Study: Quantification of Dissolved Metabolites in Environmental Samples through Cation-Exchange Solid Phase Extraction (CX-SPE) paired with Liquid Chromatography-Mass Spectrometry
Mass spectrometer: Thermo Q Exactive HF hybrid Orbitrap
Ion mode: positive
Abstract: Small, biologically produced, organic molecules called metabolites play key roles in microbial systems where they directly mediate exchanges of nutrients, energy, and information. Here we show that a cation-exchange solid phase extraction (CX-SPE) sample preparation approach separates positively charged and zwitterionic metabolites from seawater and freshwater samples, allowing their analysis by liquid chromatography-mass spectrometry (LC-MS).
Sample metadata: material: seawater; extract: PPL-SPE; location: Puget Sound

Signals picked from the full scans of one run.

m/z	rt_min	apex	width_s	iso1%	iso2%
405.199	1.25	6.7e4	86	-	-
223.977	1.25	6.0e4	86	-	-
339.621	1.25	5.9e4	37	-	-
215.103	1.25	2.0e4	7	-	-
170.027	1.25	1.9e4	7	-	-
228.215	1.25	1.8e4	26	-	-
410.374	1.25	1.7e4	11	-	-
131.081	1.25	1.7e4	9	-	-
82.053	1.25	1.6e4	18	-	-
405.053	1.27	6.3e4	88	-	-
484.057	1.27	3.6e4	75	-	-
227.183	1.27	2.1e4	44	-	-
289.248	1.27	2.0e4	12	-	-
143.154	1.27	1.9e4	8	-	-
261.160	1.27	1.8e4	9	-	-
195.113	1.27	1.8e4	42	-	-
135.044	1.27	1.7e4	5	-	-
431.013	1.29	7.1e4	79	-	-
229.118	1.29	2.4e4	73	-	-
105.074	1.29	2.4e4	78	-	-
61.061	1.29	1.9e4	34	-	-
354.336	1.29	1.8e4	28	-	-
112.062	1.30	2.6e4	16	-	-
120.056	1.30	2.2e4	13	-	-
179.035	1.30	1.9e4	10	-	-
140.118	1.30	1.8e4	10	-	-
124.039	1.32	1.9e4	14	-	-
218.211	1.33	1.7e4	12	-	-
130.123	1.35	4.0e4	69	-	-
226.210	1.35	1.7e4	5	-	-
173.132	1.35	1.6e4	11	-	-
391.189	1.37	1.9e4	5	-	-
299.160	1.37	1.9e4	12	-	-
67.030	1.38	2.4e4	74	-	-
554.175	1.38	2.3e4	5	-	-
75.094	1.38	1.8e4	8	-	-
179.118	1.38	1.7e4	10	-	-
536.165	1.40	3.1e4	36	-	-
356.243	1.41	1.1e5	9	-	-
311.185	1.43	1.1e5	11	-	-
369.238	1.44	7.6e4	9	-	-
460.269	1.46	1.1e5	17	-	-
432.238	1.49	1.2e5	18	-	-
439.243	1.49	3.6e4	7	-	-
98.985	1.51	7.7e4	15	-	-
239.164	1.51	6.1e4	11	-	-
302.232	1.51	5.7e4	12	-	-
313.212	1.51	4.3e4	8	-	-
368.264	1.51	4.2e4	7	-	-
331.222	1.51	3.9e4	6	-	-
430.243	1.51	3.1e4	10	-	-
415.211	1.52	1.2e5	19	-	-
468.223	1.52	2.7e4	10	-	-
314.232	1.54	5.3e4	13	-	-
310.222	1.54	4.5e4	11	-	-
293.195	1.55	1.1e5	11	-	-
200.201	1.55	6.8e4	15	-	-
306.154	1.55	5.5e4	9	-	-
253.179	1.55	4.6e4	12	-	-
301.212	1.57	6.8e4	12	-	-
149.132	1.57	4.2e4	8	-	-
222.170	1.59	1.1e5	9	-	-
243.159	1.59	7.9e4	11	-	-
373.196	1.59	7.9e4	22	-	-
199.169	1.59	7.5e4	11	-	-
333.168	1.59	6.6e4	20	-	-
229.107	1.59	5.7e4	12	-	-
422.217	1.59	5.4e4	11	-	-
474.290	1.59	5.1e4	11	-	-
340.196	1.59	5.1e4	10	-	-
327.227	1.59	4.3e4	11	-	-
385.233	1.59	4.1e4	13	-	-
292.139	1.60	1.2e5	8	-	-
288.217	1.60	1.2e5	13	-	-
286.201	1.60	1.2e5	22	-	-
213.148	1.60	1.0e5	11	-	-
358.222	1.60	9.3e4	21	-	-
330.227	1.60	8.9e4	15	-	-
328.212	1.60	8.9e4	29	-	-
299.196	1.60	8.7e4	8	-	-
252.144	1.60	8.0e4	8	-	-
191.164	1.60	7.9e4	9	-	-
384.295	1.60	6.7e4	11	-	-
153.127	1.60	6.1e4	7	-	-
372.238	1.60	5.5e4	19	-	-
418.244	1.60	5.3e4	13	-	-
339.180	1.60	5.1e4	31	-	-
291.159	1.60	4.5e4	10	-	-
344.243	1.60	4.4e4	12	-	-
438.248	1.60	4.3e4	16	-	-
285.105	1.60	4.1e4	5	-	-
332.170	1.62	1.2e5	23	-	-
101.060	1.62	1.2e5	15	-	-
382.222	1.62	9.9e4	28	-	-
343.222	1.62	9.3e4	15	-	-
295.154	1.62	8.0e4	26	-	-
183.078	1.62	6.7e4	6	-	-
177.127	1.62	6.4e4	21	-	-
157.122	1.62	6.3e4	7	-	-
396.237	1.62	6.1e4	24	-	-
413.227	1.62	5.1e4	13	-	-
316.223	1.62	5.0e4	7	-	-
408.236	1.62	4.6e4	11	-	-
378.190	1.62	4.5e4	11	-	-
379.222	1.62	4.4e4	11	-	-
241.143	1.64	1.3e5	22	-	-
272.185	1.64	1.2e5	17	-	-
225.112	1.64	1.2e5	24	-	-
265.143	1.64	1.2e5	20	-	-
139.112	1.64	1.1e5	14	-	-
374.217	1.64	1.1e5	23	-	-
342.191	1.64	1.1e5	29	-	-
314.196	1.64	1.0e5	22	-	-
281.138	1.64	9.9e4	25	-	-
183.138	1.64	9.3e4	11	-	-
155.070	1.64	9.3e4	13	-	-
326.253	1.64	9.2e4	11	-	-
163.075	1.64	9.2e4	22	-	-
237.148	1.64	8.9e4	22	-	-
321.169	1.64	8.8e4	23	-	-
360.238	1.64	8.4e4	21	-	-
279.159	1.64	8.3e4	29	-	-
235.132	1.64	7.6e4	17	-	-
135.117	1.64	7.6e4	11	-	-
371.216	1.64	7.5e4	14	-	-
327.191	1.64	7.5e4	15	-	-
197.154	1.64	7.3e4	11	-	-
353.207	1.64	7.0e4	32	-	-
179.143	1.64	6.5e4	12	-	-
280.175	1.64	6.4e4	10	-	-
341.207	1.64	6.4e4	18	-	-
256.154	1.64	6.2e4	15	-	-
388.233	1.64	6.1e4	20	-	-
277.143	1.64	5.6e4	14	-	-
221.153	1.64	5.5e4	14	-	-
440.228	1.64	5.5e4	22	-	-
400.231	1.64	5.4e4	28	-	-
431.239	1.64	5.3e4	11	-	-
366.227	1.64	5.3e4	23	-	-
191.143	1.64	5.3e4	14	-	-
430.264	1.64	5.2e4	7	-	-
351.180	1.64	5.0e4	15	-	-
310.201	1.64	5.0e4	15	-	-
357.238	1.64	4.9e4	12	-	-
350.196	1.64	4.8e4	6	-	-
211.169	1.64	4.6e4	11	-	-
386.238	1.64	4.4e4	8	-	-
147.080	1.64	4.4e4	11	-	-
364.175	1.64	4.1e4	6	-	-
209.117	1.65	1.2e5	18	-	-
93.070	1.65	1.2e5	13	-	-
221.117	1.65	1.2e5	17	-	-
357.201	1.65	1.1e5	18	-	-
207.159	1.65	1.1e5	9	-	-
287.196	1.65	1.1e5	11	-	-
315.110	1.65	1.0e5	10	-	-
269.138	1.65	1.0e5	19	-	-
192.138	1.65	1.0e5	13	-	-
177.091	1.65	9.9e4	16	-	-
165.127	1.65	9.8e4	13	-	-
163.112	1.65	9.8e4	16	-	-
326.196	1.65	9.6e4	23	-	-
380.206	1.65	9.4e4	24	-	-
237.112	1.65	9.4e4	19	-	-
267.159	1.65	9.1e4	25	-	-
236.149	1.65	8.9e4	8	-	-
257.057	1.65	8.4e4	7	-	-
284.185	1.65	8.2e4	22	-	-
395.217	1.65	7.7e4	31	-	-
205.122	1.65	7.7e4	23	-	-
263.127	1.65	7.5e4	19	-	-
271.164	1.65	7.5e4	9	-	-
99.044	1.65	7.2e4	22	-	-
249.148	1.65	7.1e4	22	-	-
387.211	1.65	7.0e4	18	-	-
338.196	1.65	7.0e4	22	-	-
274.083	1.65	6.9e4	6	-	-
369.201	1.65	6.7e4	33	-	-
243.170	1.65	6.6e4	6	-	-
352.211	1.65	6.5e4	20	-	-
175.112	1.65	6.5e4	14	-	-
307.154	1.65	6.2e4	30	-	-
397.233	1.65	6.2e4	31	-	-
342.228	1.65	6.1e4	17	-	-
309.169	1.65	6.0e4	22	-	-
402.248	1.65	5.9e4	13	-	-
299.149	1.65	5.8e4	27	-	-
219.137	1.65	5.7e4	17	-	-
145.101	1.65	5.6e4	11	-	-
247.132	1.65	5.4e4	11	-	-
161.132	1.65	5.2e4	12	-	-
159.080	1.65	5.2e4	6	-	-
421.233	1.65	5.2e4	16	-	-
293.175	1.65	5.2e4	14	-	-
318.227	1.65	5.1e4	16	-	-
285.170	1.65	5.1e4	13	-	-
143.107	1.65	4.9e4	7	-	-
159.117	1.65	4.9e4	9	-	-
407.218	1.65	4.6e4	11	-	-
298.201	1.65	4.5e4	9	-	-
